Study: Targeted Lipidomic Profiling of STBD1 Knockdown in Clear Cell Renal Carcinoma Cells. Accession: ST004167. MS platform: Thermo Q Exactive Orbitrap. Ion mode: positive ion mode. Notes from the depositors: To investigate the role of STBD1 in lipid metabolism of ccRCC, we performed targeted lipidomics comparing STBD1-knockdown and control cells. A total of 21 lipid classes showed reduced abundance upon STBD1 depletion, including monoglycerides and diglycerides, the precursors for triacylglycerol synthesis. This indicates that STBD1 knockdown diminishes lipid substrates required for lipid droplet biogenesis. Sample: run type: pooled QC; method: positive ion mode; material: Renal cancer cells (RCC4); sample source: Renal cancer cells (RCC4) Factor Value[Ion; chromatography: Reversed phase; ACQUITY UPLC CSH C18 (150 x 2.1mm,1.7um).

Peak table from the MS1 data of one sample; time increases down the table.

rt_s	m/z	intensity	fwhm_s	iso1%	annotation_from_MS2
45	258.110	2.3e7	4	-
46	210.133	2.1e7	6	-
46	238.165	4.8e6	4	-	C10H24NO5+
46	204.123	3.2e6	4	-
46	282.191	1.9e6	4	-
46	298.097	1.2e6	4	-
46	432.280	1.0e6	6	-
47	280.092	1.7e7	6	9	C8H20NO6P [M+Na]+
47	232.115	9.5e6	4	-
47	210.050	4.5e6	4	-
47	226.951	3.4e6	4	-
47	261.131	2.1e6	9	-
47	216.120	1.8e6	6	-
47	216.923	1.8e6	9	-
47	226.045	1.5e6	6	-
47	260.147	1.3e6	6	-
47	217.104	1.3e6	9	-
47	388.254	1.1e6	7	-
47	249.061	1.1e6	4	-
47	344.228	9.1e5	7	-	C14H30O8 [M+NH4]+
47	283.175	8.9e5	7	-	C12H26O7 [M+H]+
49	296.066	2.5e6	6	-	C8H20NO6P [M+K]+
49	321.131	1.9e6	4	-
49	245.136	9.6e5	9	-
49	307.044	9.3e5	7	-
52	218.211	2.5e7	6	13	C12H28NO2+
52	262.237	1.3e7	7	14
53	290.269	1.5e7	8	19
53	334.295	3.5e6	7	-
55	246.242	4.3e7	7	16	C14H32NO2+
56	463.364	4.2e6	8	-
56	496.576	2.1e6	9	-
57	453.167	5.0e8	10	26
57	502.316	5.1e7	11	36
57	867.371	3.3e7	6	51
57	846.442	2.7e7	8	45
57	474.285	2.1e7	12	-	C27H40NO6+
57	488.300	1.7e7	12	39	C28H42NO6+
57	477.380	1.6e7	8	30
57	446.253	1.5e7	12	-	C25H36NO6+
57	459.248	1.1e7	15	-
57	517.335	1.0e7	11	24
57	376.259	8.8e6	8	-
57	393.286	6.9e6	6	-
57	851.397	3.6e6	9	56
57	277.107	2.4e6	10	-	C15H17O5+
58	415.211	1.4e9	10	27
58	432.238	2.2e8	10	26
58	437.193	3.2e7	9	-
58	397.201	2.2e7	10	-	C24H29O5+
58	414.212	6.6e6	9	-
58	381.832	6.2e6	8	-
58	452.028	3.0e6	6	-
60	281.138	5.6e7	10	17	C15H21O5+
60	454.312	3.4e6	6	-
60	382.717	3.0e6	7	-
60	399.172	2.6e6	6	-
60	407.356	2.1e6	8	-
61	516.332	2.9e7	11	-
61	295.117	2.1e7	10	19	C15H19O6+
61	279.122	2.6e6	7	-	C15H19O5+
61	377.262	1.8e6	7	-
61	263.127	1.2e6	12	-
61	362.326	3.5e7	8	27
61	438.197	8.7e6	11	-
61	400.282	2.1e6	7	-
61	476.291	1.6e6	6	-
61	450.378	1.4e6	5	-
62	318.300	1.5e8	9	20
62	460.269	4.7e7	12	30
62	406.352	6.7e6	7	-
62	398.204	6.5e6	10	-
62	701.011	4.3e6	6	-
62	458.253	4.2e6	8	-
62	504.322	3.9e6	11	-
63	384.308	2.6e6	6	-
63	273.738	2.3e6	5	-
63	703.214	2.1e6	5	-
63	294.397	2.0e6	6	-
63	785.990	2.0e6	5	-
63	274.813	1.9e6	5	-
63	378.321	1.5e6	5	-
63	274.274	3.5e8	7	16
63	475.288	7.4e6	12	-
63	447.257	4.3e6	12	-
63	473.265	3.5e6	14	50
63	429.227	1.3e6	7	-
64	644.452	9.5e6	5	34
64	334.295	5.6e6	7	-
64	220.411	9.1e5	5	-
66	230.248	1.7e7	7	13
66	214.253	2.2e6	5	-
67	290.269	1.9e7	8	20
69	304.300	6.9e6	9	27
69	286.310	1.3e6	7	-
71	272.258	3.6e6	6	16
71	256.263	3.5e6	6	18
73	434.384	9.5e5	9	25
75	390.357	8.2e6	8	23
75	412.339	1.6e6	8	22
76	346.331	3.6e7	8	22
76	368.313	2.4e6	8	24
77	302.305	1.1e8	9	20
81	258.279	6.4e6	8	18
82	318.300	3.8e6	8	20
87	332.331	1.9e6	8	26
90	354.336	1.7e6	11	21	C22H44NO2+
98	418.389	2.8e6	10	27
100	374.363	1.4e7	8	23
100	396.345	1.4e6	10	32
102	330.336	4.4e7	8	21	C20H44NO2+
102	284.331	1.8e6	10	22
105	342.373	1.7e6	10	25
105	444.405	1.5e6	10	33
105	570.458	1.0e6	13	35	C29H64NO9+
106	400.378	7.7e6	11	27
106	526.431	1.0e6	11	26	C27H60NO8+
108	286.310	3.8e6	8	24
108	496.340	3.2e6	9	27	LPC 16:0, C24H50NO7P [M+H]+
110	356.352	2.6e7	9	24
111	529.399	4.9e7	9	28
111	531.274	9.4e6	9	37
111	528.393	3.0e6	9	-
111	618.379	2.4e6	9	30
111	522.356	1.9e6	16	30	LPC 18:1, C26H52NO7P [M+H]+
111	632.395	1.8e6	9	47
111	548.301	1.5e6	9	42
111	576.333	1.4e6	9	39
113	551.381	9.2e6	9	29
113	567.355	2.4e6	9	29
113	346.331	2.1e6	9	20
114	388.342	1.1e6	8	26
116	344.316	1.7e6	9	22
116	465.453	1.3e6	12	29
117	487.352	3.9e6	9	26
119	675.261	2.1e6	11	36
120	637.305	2.5e7	11	35
120	654.332	2.1e7	9	37
120	682.364	6.7e6	11	40
120	738.426	5.7e6	11	45
120	659.287	4.8e6	11	33
120	724.410	3.3e6	11	43
120	681.343	2.6e6	11	-
120	696.379	2.4e6	11	33
120	668.347	2.1e6	11	41
120	1295.587	1.3e6	8	74
120	710.394	1.1e6	9	35
120	697.361	9.2e5	9	43
140	402.394	2.8e6	10	25
143	358.368	1.0e7	10	24	C22H48NO2+
151	524.372	2.0e6	11	30	LPC 18:0, C26H54NO7P [M+H]+
163	270.316	1.3e6	11	19	C18H40N+
166	372.347	1.5e6	10	23	C22H46NO3+
169	691.530	1.0e6	8	40
174	408.308	3.9e6	10	26
174	228.196	2.8e6	10	13	C13H26NO2+
174	250.178	1.4e6	10	14
174	431.384	1.3e6	10	28
174	266.173	8.9e5	10	14
176	424.282	1.2e6	10	25
190	228.196	1.5e6	10	14	C13H26NO2+
190	408.309	1.2e6	10	26
192	413.324	2.2e6	8	25
244	558.437	9.4e5	11	39
249	747.592	1.2e6	10	45
249	769.574	9.0e5	7	46
254	716.401	1.6e6	11	53
260	413.266	5.8e6	8	26
260	391.284	1.0e6	10	26
268	456.441	3.2e6	10	31	C28H58NO3+
286	652.352	1.0e6	9	40
287	621.310	1.2e7	9	36
287	643.292	6.4e6	11	37
287	638.337	4.6e6	9	37
287	666.370	2.7e6	9	40
287	665.348	1.4e6	9	-
287	659.266	1.4e6	11	44
287	680.385	1.2e6	9	32
289	722.431	9.7e6	9	45
289	708.415	4.1e6	9	43
297	473.318	1.2e6	10	31
305	368.425	1.2e6	10	28
320	702.215	9.3e5	8	64
334	338.341	6.0e6	6	25	C22H44NO+
353	484.473	4.0e6	8	33
363	484.473	2.9e6	8	31
389	776.232	1.1e6	8	70
391	670.468	1.8e7	6	46	C40H64NO7+
391	653.441	9.5e6	6	41
391	740.546	4.6e6	6	55
391	754.561	4.3e6	6	50
391	698.501	2.6e6	6	47
391	726.530	1.7e6	6	52
391	711.494	1.3e6	8	15
391	697.478	1.3e6	6	-
391	712.518	1.2e6	6	46
392	556.530	1.1e6	6	38
410	675.544	1.2e6	10	43	C37H75N2O6P [M+H]+
417	556.530	3.2e6	6	37
420	678.507	3.7e6	11	42	C36H72NO8P [M+H]+
